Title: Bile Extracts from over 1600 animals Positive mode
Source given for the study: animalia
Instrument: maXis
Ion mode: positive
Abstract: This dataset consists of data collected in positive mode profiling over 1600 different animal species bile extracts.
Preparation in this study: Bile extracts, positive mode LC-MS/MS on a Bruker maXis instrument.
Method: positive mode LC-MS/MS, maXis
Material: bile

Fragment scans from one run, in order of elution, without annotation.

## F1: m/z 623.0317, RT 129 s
- 125.991 : 5%
- 289.943 : 8%
- 329.956 : 5%
- 331.953 : 11%
- 351.961 : 10%
- 353.953 : 5%
- 393.969 : 24%
- 413.979 : 15%
- 415.972 : 14%
- 455.988 : 20%
- 457.977 : 5%
- 475.990 : 23%
- 477.990 : 42%
- 478.978 : 6%
- 540.007 : 100%
- 541.011 : 12%
- 558.017 : 33%
- 623.031 : 91%

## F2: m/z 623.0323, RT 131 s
- 287.946 : 6%
- 289.943 : 8%
- 290.927 : 5%
- 311.945 : 5%
- 331.952 : 10%
- 351.958 : 10%
- 353.955 : 6%
- 393.971 : 25%
- 413.976 : 16%
- 415.971 : 16%
- 455.987 : 22%
- 457.982 : 7%
- 475.993 : 23%
- 477.988 : 39%
- 540.007 : 100%
- 541.007 : 12%
- 558.019 : 34%
- 623.031 : 89%

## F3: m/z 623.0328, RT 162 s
- 269.938 : 6%
- 289.942 : 7%
- 290.928 : 6%
- 291.939 : 6%
- 331.951 : 10%
- 351.963 : 9%
- 393.970 : 27%
- 413.976 : 15%
- 415.970 : 18%
- 455.985 : 21%
- 457.983 : 7%
- 475.992 : 20%
- 477.990 : 41%
- 478.988 : 5%
- 540.006 : 100%
- 541.011 : 13%
- 558.019 : 32%
- 623.033 : 95%

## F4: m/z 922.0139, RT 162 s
- 226.022 : 2%
- 301.075 : 24%
- 302.071 : 3%
- 303.070 : 4%
- 421.209 : 2%
- 677.972 : 2%
- 698.436 : 2%
- 789.776 : 1%
- 789.966 : 3%
- 790.007 : 3%
- 922.015 : 100%

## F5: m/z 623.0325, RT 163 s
- 289.942 : 7%
- 291.941 : 6%
- 329.957 : 5%
- 331.952 : 14%
- 351.954 : 8%
- 352.944 : 5%
- 393.971 : 24%
- 395.964 : 5%
- 413.977 : 16%
- 415.973 : 15%
- 455.987 : 22%
- 457.983 : 5%
- 475.994 : 27%
- 477.990 : 39%
- 540.006 : 100%
- 541.005 : 14%
- 558.019 : 34%
- 623.032 : 87%

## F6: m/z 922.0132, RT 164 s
- 301.069 : 11%
- 302.078 : 2%
- 520.186 : 2%
- 535.477 : 2%
- 677.976 : 2%
- 790.002 : 2%
- 790.947 : 2%
- 922.011 : 100%

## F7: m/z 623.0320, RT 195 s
- 269.935 : 6%
- 289.944 : 7%
- 329.958 : 5%
- 331.956 : 14%
- 351.960 : 9%
- 353.951 : 5%
- 393.971 : 25%
- 413.977 : 16%
- 415.972 : 13%
- 455.992 : 15%
- 457.981 : 7%
- 475.994 : 22%
- 477.990 : 35%
- 478.988 : 5%
- 540.006 : 100%
- 541.008 : 13%
- 558.019 : 34%
- 623.030 : 97%

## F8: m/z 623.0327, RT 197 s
- 289.944 : 7%
- 331.954 : 14%
- 351.959 : 9%
- 353.956 : 7%
- 373.965 : 5%
- 393.969 : 25%
- 413.978 : 14%
- 415.969 : 12%
- 455.986 : 20%
- 457.983 : 7%
- 475.993 : 24%
- 477.987 : 39%
- 478.987 : 6%
- 540.005 : 95%
- 541.006 : 15%
- 558.015 : 31%
- 559.026 : 5%
- 623.032 : 100%

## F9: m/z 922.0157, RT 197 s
- 454.907 : 2%
- 539.183 : 2%
- 573.078 : 2%
- 622.040 : 2%
- 678.012 : 2%
- 726.965 : 2%
- 789.970 : 3%
- 922.021 : 100%

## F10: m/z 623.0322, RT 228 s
- 289.940 : 8%
- 331.950 : 14%
- 333.950 : 5%
- 351.957 : 10%
- 353.953 : 7%
- 393.969 : 23%
- 413.980 : 16%
- 415.975 : 13%
- 455.986 : 22%
- 457.987 : 7%
- 475.995 : 26%
- 477.989 : 40%
- 478.992 : 7%
- 540.006 : 99%
- 541.009 : 14%
- 558.015 : 34%
- 559.021 : 5%
- 623.032 : 100%

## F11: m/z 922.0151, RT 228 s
- 189.053 : 2%
- 231.000 : 2%
- 302.118 : 2%
- 310.128 : 2%
- 364.182 : 2%
- 422.252 : 2%
- 566.074 : 2%
- 634.175 : 2%
- 790.006 : 5%
- 922.014 : 100%

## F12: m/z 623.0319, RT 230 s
- 289.943 : 7%
- 290.926 : 5%
- 331.953 : 11%
- 351.958 : 8%
- 353.957 : 5%
- 393.970 : 21%
- 413.975 : 14%
- 415.971 : 12%
- 455.986 : 16%
- 457.985 : 6%
- 475.994 : 20%
- 477.989 : 41%
- 478.988 : 5%
- 540.006 : 92%
- 541.009 : 13%
- 558.015 : 32%
- 559.020 : 5%
- 623.031 : 100%

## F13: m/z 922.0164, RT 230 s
- 303.123 : 2%
- 512.832 : 2%
- 522.993 : 3%
- 644.002 : 4%
- 790.013 : 3%
- 922.019 : 100%

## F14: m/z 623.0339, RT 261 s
- 289.941 : 8%
- 290.926 : 5%
- 331.954 : 14%
- 351.959 : 9%
- 353.960 : 6%
- 373.967 : 5%
- 393.970 : 29%
- 413.975 : 19%
- 415.970 : 12%
- 455.985 : 26%
- 457.985 : 9%
- 475.995 : 25%
- 477.990 : 44%
- 478.987 : 6%
- 540.007 : 100%
- 541.007 : 13%
- 558.016 : 34%
- 623.035 : 93%

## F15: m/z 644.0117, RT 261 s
- 554.245 : 100%
- 555.260 : 19%
- 572.237 : 14%
- 602.031 : 5%
- 644.021 : 5%

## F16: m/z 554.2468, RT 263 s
- 143.089 : 3%
- 148.006 : 4%
- 456.249 : 3%
- 470.146 : 5%
- 475.306 : 6%
- 484.262 : 7%
- 518.220 : 8%
- 536.227 : 19%
- 554.242 : 100%

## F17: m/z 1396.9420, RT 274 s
- 412.283 : 14%
- 430.294 : 30%
- 431.297 : 8%
- 448.304 : 29%
- 449.307 : 9%
- 466.314 : 100%
- 467.319 : 28%
- 468.322 : 5%
- 931.628 : 43%
- 932.630 : 26%
- 933.634 : 8%

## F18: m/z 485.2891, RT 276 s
- 158.081 : 10%
- 159.115 : 4%
- 199.149 : 5%
- 209.132 : 7%
- 213.161 : 7%
- 227.144 : 13%
- 227.182 : 5%
- 319.241 : 17%
- 337.251 : 48%
- 338.252 : 12%
- 412.282 : 100%
- 413.280 : 36%
- 414.295 : 4%
- 430.294 : 18%
- 431.297 : 4%
- 470.285 : 17%
- 474.249 : 5%

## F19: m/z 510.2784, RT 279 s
- 119.090 : 4%
- 120.000 : 4%
- 135.117 : 4%
- 156.076 : 4%
- 184.072 : 4%
- 227.136 : 4%
- 243.088 : 4%
- 280.075 : 4%
- 374.185 : 4%
- 456.265 : 4%
- 472.243 : 4%
- 474.186 : 5%
- 474.236 : 13%
- 475.254 : 5%
- 492.226 : 4%
- 505.270 : 4%
- 510.279 : 100%

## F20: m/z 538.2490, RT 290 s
- 118.992 : 3%
- 184.071 : 6%
- 254.205 : 3%
- 319.142 : 2%
- 459.303 : 5%
- 502.156 : 4%
- 502.220 : 12%
- 503.262 : 3%
- 504.235 : 4%
- 518.349 : 3%
- 520.148 : 5%
- 520.238 : 19%
- 521.202 : 4%
- 521.252 : 7%
- 522.240 : 4%
- 538.251 : 100%

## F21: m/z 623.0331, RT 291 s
- 269.937 : 7%
- 289.944 : 6%
- 290.926 : 7%
- 331.953 : 11%
- 351.961 : 12%
- 353.952 : 6%
- 393.972 : 26%
- 413.979 : 13%
- 415.971 : 16%
- 455.987 : 24%
- 457.979 : 7%
- 475.993 : 28%
- 477.988 : 40%
- 478.982 : 6%
- 540.004 : 100%
- 541.011 : 13%
- 558.015 : 31%
- 623.032 : 96%

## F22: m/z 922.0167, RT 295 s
- 294.943 : 3%
- 315.999 : 4%
- 677.890 : 4%
- 789.951 : 6%
- 790.007 : 6%
- 922.013 : 100%

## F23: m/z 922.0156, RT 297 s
- 355.266 : 5%
- 426.317 : 4%
- 431.288 : 7%
- 462.217 : 3%
- 509.266 : 4%
- 510.280 : 12%
- 511.199 : 17%
- 511.224 : 16%
- 511.276 : 5%
- 512.200 : 6%
- 513.225 : 14%
- 622.042 : 4%
- 662.334 : 3%
- 922.019 : 100%

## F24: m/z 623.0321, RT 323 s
- 125.994 : 6%
- 287.951 : 6%
- 289.946 : 6%
- 329.959 : 6%
- 331.954 : 12%
- 351.957 : 12%
- 393.973 : 22%
- 395.963 : 6%
- 413.977 : 18%
- 415.971 : 15%
- 455.985 : 20%
- 457.979 : 7%
- 475.994 : 25%
- 477.988 : 40%
- 540.005 : 100%
- 541.011 : 12%
- 558.016 : 39%
- 623.032 : 93%

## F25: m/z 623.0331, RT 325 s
- 287.946 : 6%
- 289.948 : 7%
- 290.925 : 5%
- 331.953 : 13%
- 351.960 : 8%
- 353.956 : 7%
- 393.969 : 24%
- 413.978 : 14%
- 415.973 : 14%
- 455.989 : 23%
- 457.979 : 8%
- 475.993 : 22%
- 477.991 : 37%
- 478.992 : 6%
- 540.006 : 100%
- 541.008 : 12%
- 558.017 : 34%
- 623.033 : 99%

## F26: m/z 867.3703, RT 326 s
- 437.183 : 10%
- 453.164 : 100%
- 454.156 : 24%
- 455.173 : 12%

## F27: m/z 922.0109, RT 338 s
- 135.002 : 9%
- 175.044 : 4%
- 184.077 : 7%
- 222.086 : 4%
- 472.912 : 5%
- 579.125 : 4%
- 649.362 : 5%
- 677.938 : 4%
- 712.964 : 4%
- 922.018 : 100%

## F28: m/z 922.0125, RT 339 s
- 104.090 : 5%
- 242.946 : 5%
- 301.144 : 6%
- 421.244 : 5%
- 643.982 : 5%
- 822.337 : 5%
- 922.021 : 100%

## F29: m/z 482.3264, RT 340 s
- 104.108 : 27%
- 125.000 : 6%
- 172.118 : 6%
- 184.075 : 100%
- 185.077 : 6%
- 187.084 : 5%
- 213.157 : 6%
- 215.169 : 6%
- 253.192 : 9%
- 254.200 : 13%
- 255.217 : 6%
- 258.112 : 5%
- 281.229 : 10%
- 282.237 : 5%
- 365.319 : 10%
- 463.297 : 5%
- 464.249 : 6%
- 464.308 : 7%

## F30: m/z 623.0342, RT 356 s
- 274.932 : 7%
- 289.944 : 8%
- 331.952 : 12%
- 351.959 : 12%
- 353.955 : 9%
- 373.965 : 7%
- 393.966 : 25%
- 395.966 : 7%
- 413.980 : 16%
- 415.965 : 18%
- 455.987 : 25%
- 457.984 : 8%
- 475.994 : 25%
- 477.989 : 43%
- 540.005 : 100%
- 541.009 : 15%
- 558.018 : 34%
- 623.032 : 98%
